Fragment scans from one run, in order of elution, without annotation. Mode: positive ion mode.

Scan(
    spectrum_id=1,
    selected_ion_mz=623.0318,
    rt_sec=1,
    m_z=[623.033, 558.019, 541.008, 540.007, 477.990, 475.991, 455.987, 413.976, 393.969, 351.962],
    intensity=[77, 24, 19, 100, 37, 14, 17, 11, 13, 9]
)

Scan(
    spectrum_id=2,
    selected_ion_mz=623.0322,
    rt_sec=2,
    m_z=[623.033, 558.018, 541.015, 540.007, 477.989, 475.992, 415.973, 413.979, 393.969, 331.958],
    intensity=[80, 29, 12, 100, 41, 22, 21, 24, 12, 14]
)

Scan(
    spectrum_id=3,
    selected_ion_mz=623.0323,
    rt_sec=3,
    m_z=[623.033, 558.018, 541.005, 540.008, 477.990, 475.996, 455.988, 415.977, 393.972, 331.953],
    intensity=[100, 27, 20, 89, 34, 23, 21, 17, 23, 19]
)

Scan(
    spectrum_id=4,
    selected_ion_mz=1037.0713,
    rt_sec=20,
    m_z=[969.263, 944.000, 923.008, 922.005, 117.074, 116.069, 115.084, 115.034, 114.893, 112.893],
    intensity=[5, 10, 14, 56, 4, 100, 4, 9, 6, 4]
)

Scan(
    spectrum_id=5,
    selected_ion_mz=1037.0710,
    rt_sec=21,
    m_z=[944.990, 943.992, 923.014, 922.000, 117.070, 116.070, 115.034, 112.898],
    intensity=[8, 32, 7, 39, 4, 100, 5, 8]
)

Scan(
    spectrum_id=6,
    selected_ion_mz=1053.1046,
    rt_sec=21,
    m_z=[924.019, 923.017, 922.011, 873.138, 418.068, 226.069, 190.012, 136.060, 132.101, 86.097],
    intensity=[15, 38, 100, 8, 5, 5, 4, 6, 12, 5]
)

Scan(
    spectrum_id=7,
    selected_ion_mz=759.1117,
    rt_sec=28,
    m_z=[735.327, 624.031, 623.037, 622.113, 622.027, 362.108, 272.080, 186.076, 138.089, 121.063],
    intensity=[7, 17, 17, 8, 100, 7, 7, 9, 15, 53]
)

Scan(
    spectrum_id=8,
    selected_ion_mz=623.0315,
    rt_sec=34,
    m_z=[623.032, 558.015, 541.010, 540.006, 477.989, 475.990, 455.987, 415.974, 393.969, 331.957],
    intensity=[92, 26, 14, 100, 41, 16, 16, 18, 23, 13]
)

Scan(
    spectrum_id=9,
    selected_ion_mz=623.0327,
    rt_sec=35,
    m_z=[623.031, 558.019, 541.012, 540.006, 477.989, 475.994, 455.989, 415.971, 393.970, 351.960],
    intensity=[100, 36, 13, 98, 40, 33, 17, 18, 29, 12]
)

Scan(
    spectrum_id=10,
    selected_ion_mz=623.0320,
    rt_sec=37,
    m_z=[623.032, 558.018, 541.009, 540.006, 477.988, 475.993, 455.993, 393.973, 331.952, 125.990],
    intensity=[99, 34, 17, 100, 26, 19, 10, 27, 10, 18]
)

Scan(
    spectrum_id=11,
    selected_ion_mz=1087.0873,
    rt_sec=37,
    m_z=[924.040, 923.013, 922.131, 922.008, 167.081, 166.084],
    intensity=[5, 23, 7, 100, 5, 19]
)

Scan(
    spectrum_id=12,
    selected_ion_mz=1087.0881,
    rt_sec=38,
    m_z=[971.165, 924.016, 923.004, 922.009, 210.048, 204.042, 188.069, 166.084, 120.079, 98.918],
    intensity=[3, 7, 19, 100, 4, 4, 5, 24, 7, 3]
)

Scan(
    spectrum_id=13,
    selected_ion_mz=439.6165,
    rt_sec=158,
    m_z=[412.096, 317.969, 295.093, 216.087, 177.128, 152.056, 137.065, 136.086, 136.062, 112.047],
    intensity=[15, 15, 14, 19, 14, 17, 15, 14, 100, 23]
)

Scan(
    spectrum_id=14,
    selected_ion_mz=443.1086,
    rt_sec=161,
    m_z=[316.128, 311.182, 231.099, 230.125, 216.088, 161.060, 152.057, 144.051, 136.060, 112.931],
    intensity=[19, 21, 20, 21, 35, 18, 100, 19, 66, 20]
)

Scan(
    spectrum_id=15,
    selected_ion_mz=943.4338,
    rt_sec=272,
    m_z=[817.211, 758.368, 744.426, 630.946, 625.376, 571.966, 431.196, 377.177, 368.098, 367.134],
    intensity=[88, 72, 81, 73, 75, 75, 79, 100, 78, 73]
)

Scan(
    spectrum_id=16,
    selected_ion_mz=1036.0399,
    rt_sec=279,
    m_z=[943.994, 599.297, 526.503, 504.779, 414.274, 278.143, 255.148, 244.995, 140.069, 115.033],
    intensity=[100, 13, 12, 20, 17, 12, 12, 12, 15, 13]
)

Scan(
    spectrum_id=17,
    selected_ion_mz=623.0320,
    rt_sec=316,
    m_z=[623.032, 558.021, 541.007, 540.005, 494.002, 477.992, 475.997, 455.984, 415.973, 351.957],
    intensity=[100, 24, 19, 92, 10, 29, 28, 10, 12, 14]
)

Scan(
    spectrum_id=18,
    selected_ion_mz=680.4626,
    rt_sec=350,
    m_z=[680.465, 678.247, 586.167, 567.127, 513.940, 481.892, 457.136, 236.972, 166.978, 115.011],
    intensity=[100, 34, 36, 34, 34, 31, 30, 30, 33, 33]
)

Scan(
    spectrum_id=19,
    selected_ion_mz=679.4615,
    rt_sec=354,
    m_z=[679.462, 622.022, 550.992, 435.236, 287.056, 262.146, 238.023, 207.145, 154.177, 117.088],
    intensity=[100, 15, 7, 9, 7, 8, 9, 9, 8, 8]
)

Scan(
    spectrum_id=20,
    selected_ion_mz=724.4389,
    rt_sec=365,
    m_z=[677.165, 439.189, 438.193, 437.194, 388.162, 385.815, 257.139, 135.081, 133.081, 118.933],
    intensity=[11, 12, 14, 100, 7, 7, 9, 8, 7, 8]
)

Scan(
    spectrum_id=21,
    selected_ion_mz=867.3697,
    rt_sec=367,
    m_z=[656.051, 582.770, 455.171, 454.172, 453.169, 452.790, 437.195, 306.998, 268.779, 173.040],
    intensity=[6, 6, 19, 38, 100, 6, 10, 6, 5, 5]
)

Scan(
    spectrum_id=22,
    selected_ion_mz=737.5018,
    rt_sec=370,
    m_z=[737.503, 670.813, 644.006, 438.229, 438.199, 437.194, 220.910, 185.075, 184.075, 164.006],
    intensity=[100, 8, 9, 8, 26, 35, 8, 7, 21, 8]
)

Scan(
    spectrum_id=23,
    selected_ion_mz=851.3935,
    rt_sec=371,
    m_z=[823.467, 809.059, 807.996, 439.268, 439.196, 438.198, 437.193, 436.759, 416.218, 123.116],
    intensity=[11, 11, 29, 12, 17, 33, 100, 11, 16, 14]
)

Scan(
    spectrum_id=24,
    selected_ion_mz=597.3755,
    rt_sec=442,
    m_z=[595.371, 538.245, 511.073, 484.492, 385.172, 321.252, 320.229, 319.224, 301.140, 222.897],
    intensity=[29, 13, 13, 12, 11, 12, 24, 100, 23, 11]
)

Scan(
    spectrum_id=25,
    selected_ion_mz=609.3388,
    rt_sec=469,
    m_z=[609.340, 479.247, 468.378, 467.373, 321.238, 282.281, 263.238, 184.084, 119.087, 115.958],
    intensity=[100, 9, 11, 22, 17, 9, 11, 11, 10, 8]
)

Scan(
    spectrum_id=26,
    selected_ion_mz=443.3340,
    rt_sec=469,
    m_z=[443.333, 441.458, 342.317, 341.323, 300.296, 284.270, 283.262, 206.896, 104.099, 103.094],
    intensity=[100, 12, 11, 21, 15, 14, 22, 12, 11, 14]
)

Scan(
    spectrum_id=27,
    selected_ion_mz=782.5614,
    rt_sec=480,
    m_z=[782.562, 725.546, 723.489, 605.552, 578.519, 466.980, 465.285, 383.262, 382.332, 184.072],
    intensity=[11, 12, 12, 10, 12, 12, 10, 10, 10, 100]
)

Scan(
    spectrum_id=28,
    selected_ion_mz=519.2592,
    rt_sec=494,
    m_z=[519.262, 486.397, 476.331, 360.329, 311.294, 307.114, 252.052, 234.144, 233.077, 132.074],
    intensity=[100, 6, 7, 6, 6, 13, 6, 7, 7, 7]
)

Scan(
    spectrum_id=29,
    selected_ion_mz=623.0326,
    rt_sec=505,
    m_z=[623.031, 558.017, 541.012, 540.008, 477.991, 475.987, 455.988, 393.973, 264.267, 184.073],
    intensity=[100, 24, 18, 88, 33, 19, 32, 18, 19, 21]
)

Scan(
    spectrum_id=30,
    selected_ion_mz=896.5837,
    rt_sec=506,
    m_z=[896.593, 656.495, 565.495, 564.501, 563.501, 456.210, 313.276, 207.998, 162.074, 126.053],
    intensity=[16, 12, 15, 33, 100, 13, 14, 14, 28, 15]
)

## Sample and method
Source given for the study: Homo sapiens
Mass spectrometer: maXis
Preparation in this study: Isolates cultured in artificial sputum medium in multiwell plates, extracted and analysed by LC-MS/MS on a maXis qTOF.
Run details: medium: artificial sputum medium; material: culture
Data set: CF Strains ASM Media
